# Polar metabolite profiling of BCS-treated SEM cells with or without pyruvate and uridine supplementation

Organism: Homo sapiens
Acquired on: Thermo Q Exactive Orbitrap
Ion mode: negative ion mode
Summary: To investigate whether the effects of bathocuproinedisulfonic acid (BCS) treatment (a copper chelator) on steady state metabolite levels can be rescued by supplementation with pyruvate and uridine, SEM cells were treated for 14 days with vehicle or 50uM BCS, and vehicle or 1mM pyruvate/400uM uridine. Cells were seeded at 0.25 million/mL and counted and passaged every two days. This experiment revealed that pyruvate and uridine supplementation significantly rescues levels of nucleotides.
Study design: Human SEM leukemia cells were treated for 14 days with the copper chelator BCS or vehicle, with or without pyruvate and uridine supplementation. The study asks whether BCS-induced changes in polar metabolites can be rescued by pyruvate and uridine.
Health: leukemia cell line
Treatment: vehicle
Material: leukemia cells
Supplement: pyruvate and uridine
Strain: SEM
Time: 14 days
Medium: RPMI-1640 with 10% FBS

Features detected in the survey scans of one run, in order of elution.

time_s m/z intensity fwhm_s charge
278 88.106 1.4e6 20 -
280 198.986 1.3e6 10 -
282 273.961 6.7e5 12 -
283 78.905 1.3e6 104 -
283 139.029 9.2e5 13 -
284 228.008 1.2e6 7 -
284 275.013 1.0e6 8 -
286 173.006 1.3e6 10 -
286 306.843 8.7e5 4 -
287 394.742 1.5e6 9 -
287 258.025 1.2e6 9 -
289 206.990 1.4e6 28 -
289 199.991 9.9e5 7 -
289 205.982 9.9e5 10 -
290 307.015 1.1e6 7 -
290 260.013 8.4e5 7 -
290 258.033 9.4e5 4 -
291 310.977 9.0e5 7 -
292 197.481 1.3e6 10 -
293 168.045 1.2e6 15 -
293 246.984 1.0e6 3 -
293 227.013 7.0e5 6 -
294 286.971 9.3e5 7 -
294 352.981 1.3e6 7 -
296 155.976 1.2e6 7 -
296 194.011 1.1e6 7 -
296 353.974 1.0e6 7 -
300 306.842 7.7e5 4 -
302 246.985 1.2e6 6 -
302 228.997 8.6e5 4 -
303 139.029 1.0e6 15 -
305 168.045 1.1e6 7 -
305 263.973 1.0e6 7 -
309 228.997 1.4e6 18 -
309 198.986 1.4e6 7 -
311 241.974 1.3e6 11 -
313 229.016 1.3e6 12 -
313 184.023 1.3e6 6 -
313 244.006 8.1e5 4 -
315 246.985 1.5e6 9 -
316 199.991 1.3e6 10 -
316 168.045 1.1e6 6 -
318 257.937 1.5e6 9 -
318 352.981 1.4e6 18 -
319 138.968 1.3e6 25 -
319 152.983 1.1e6 9 -
321 151.994 1.4e6 12 -
322 263.974 9.8e5 19 -
322 88.218 1.1e6 20 -
322 138.943 9.5e5 9 -
322 278.997 8.5e5 6 -
325 243.985 1.1e6 6 -
331 260.013 8.1e5 10 -
331 207.982 1.3e6 6 -
331 197.737 1.3e6 6 -
332 184.961 1.2e6 7 -
335 233.976 1.2e6 9 -
335 305.978 1.2e6 10 -
337 168.045 1.3e6 16 -
338 235.977 1.5e6 15 -
338 198.986 1.2e6 6 -
340 138.943 1.3e6 7 -
341 184.022 1.5e6 12 -
341 108.003 1.2e6 9 -
341 279.989 1.0e6 7 -
341 307.127 1.0e6 9 -
343 353.975 1.4e6 11 -
344 303.957 8.1e5 7 -
344 257.864 1.4e6 8 -
344 243.989 1.2e6 54 -
349 120.999 1.4e6 10 -
350 812.923 1.2e6 15 -
350 75.009 9.3e5 16 -
350 152.985 9.2e5 6 -
350 246.023 8.0e5 61 -
350 293.176 5.1e5 69 -
352 316.040 3.4e5 4 -
352 227.201 3.1e5 3 -
353 273.999 1.2e6 19 -
353 301.012 1.0e6 3 -
353 416.947 7.4e5 6 -
353 278.983 4.9e5 3 -
353 625.951 4.3e5 22 -
353 257.937 4.0e5 6 -
353 123.015 1.4e6 21 -
353 165.997 5.9e5 12 -
353 183.988 5.0e5 7 -
353 325.185 3.3e5 12 -
353 299.034 2.2e5 5 -
354 379.978 1.1e6 15 -
354 297.047 4.1e5 12 -
354 813.926 3.9e5 9 -
354 595.983 3.4e5 9 -
354 288.917 2.9e5 67 -
354 84.332 2.6e5 7 -
354 223.028 2.6e5 12 -
356 367.007 1.5e6 70 -
356 283.264 1.4e6 83 1
356 182.999 8.6e5 13 -
356 108.003 4.0e5 7 -
356 101.061 2.9e5 6 -
356 382.982 2.2e5 7 -
356 144.030 2.2e5 18 -
356 187.022 2.1e5 6 -
356 76.970 1.7e5 6 -
356 472.943 1.3e5 8 -
357 394.744 3.1e5 6 -
357 322.981 2.1e5 6 -
357 161.009 2.0e5 43 -
359 286.919 6.7e5 48 -
359 128.035 5.4e5 59 -
359 168.008 5.0e5 18 -
359 278.983 3.4e5 4 -
359 427.054 3.4e5 4 -
359 219.015 3.3e5 21 -
359 393.037 3.2e5 13 -
359 103.040 3.2e5 4 -
359 584.977 3.1e5 19 -
359 297.153 2.8e5 4 -
359 220.179 2.8e5 12 -
359 199.022 2.2e5 34 -
359 237.124 2.2e5 13 -
359 137.036 2.1e5 40 -
359 222.982 2.1e5 11 -
359 242.176 1.8e5 4 -
360 608.975 1.1e5 21 -
360 117.019 6.1e5 22 -
360 248.973 4.9e5 145 -
360 166.054 3.6e5 18 -
360 311.169 2.4e5 41 -
360 366.040 1.1e5 6 -
362 87.009 1.1e6 7 -
362 208.986 4.5e5 25 -
362 229.977 3.6e5 11 -
362 127.004 3.5e5 27 -
362 189.004 3.1e5 12 -
362 321.046 2.1e5 16 -
362 76.970 1.8e5 6 -
362 264.160 1.8e5 12 -
362 154.995 1.5e5 10 -
362 141.019 1.4e5 6 -
362 381.078 1.3e5 16 -
362 626.954 1.0e5 10 -
362 95.980 8.1e4 7 -
363 369.005 1.4e5 14 -
363 390.036 1.5e6 27 -
363 123.999 1.0e6 34 -
363 392.036 7.7e5 28 -
363 87.045 3.3e5 58 -
363 390.049 3.1e5 33 -
363 418.044 2.1e5 4 -
363 527.043 1.9e5 18 -
363 205.035 1.9e5 10 -
363 93.034 1.6e5 7 -
363 423.059 1.6e5 21 -
363 74.991 1.2e5 6 -
363 185.112 1.1e5 6 -
363 84.444 9.9e4 6 -
363 605.005 9.2e4 9 -
365 83.014 1.1e6 24 -
365 71.014 6.5e5 16 -
365 115.004 4.0e5 32 -
365 373.022 4.0e5 28 -
365 761.971 3.8e5 41 -
365 84.332 3.0e5 9 -
365 118.014 2.5e5 19 -
365 73.029 2.2e5 15 -
365 124.994 2.1e5 9 -
365 422.003 1.6e5 22 -
365 98.025 1.5e5 22 -
365 175.013 1.5e5 6 -
365 230.018 1.3e5 5 -
365 415.010 1.3e5 15 -
365 142.014 1.0e5 7 -
365 371.065 8.6e4 7 -
366 364.052 7.6e5 14 1
366 226.996 6.7e5 18 -
366 383.047 1.3e6 27 -
366 157.123 1.1e6 141 1
366 192.023 9.4e5 35 -
366 365.036 5.6e5 13 -
366 199.018 3.2e5 22 -
366 165.019 1.9e5 10 -
366 163.025 1.9e5 30 -
366 564.022 1.4e5 20 -
366 241.020 1.2e5 6 -
366 583.061 8.4e4 7 -
366 389.052 7.4e4 7 -
366 469.010 7.4e4 18 -
366 136.101 6.9e4 6 -
366 250.145 6.4e4 6 -
367 539.012 1.7e5 25 -
367 372.026 1.0e5 19 -
368 110.025 2.5e5 126 -
368 573.031 1.5e5 30 -
368 509.033 1.4e5 10 -
368 209.003 1.3e5 6 -
368 103.003 9.6e4 6 -
368 834.904 8.6e4 6 -
368 265.148 6.8e4 10 -
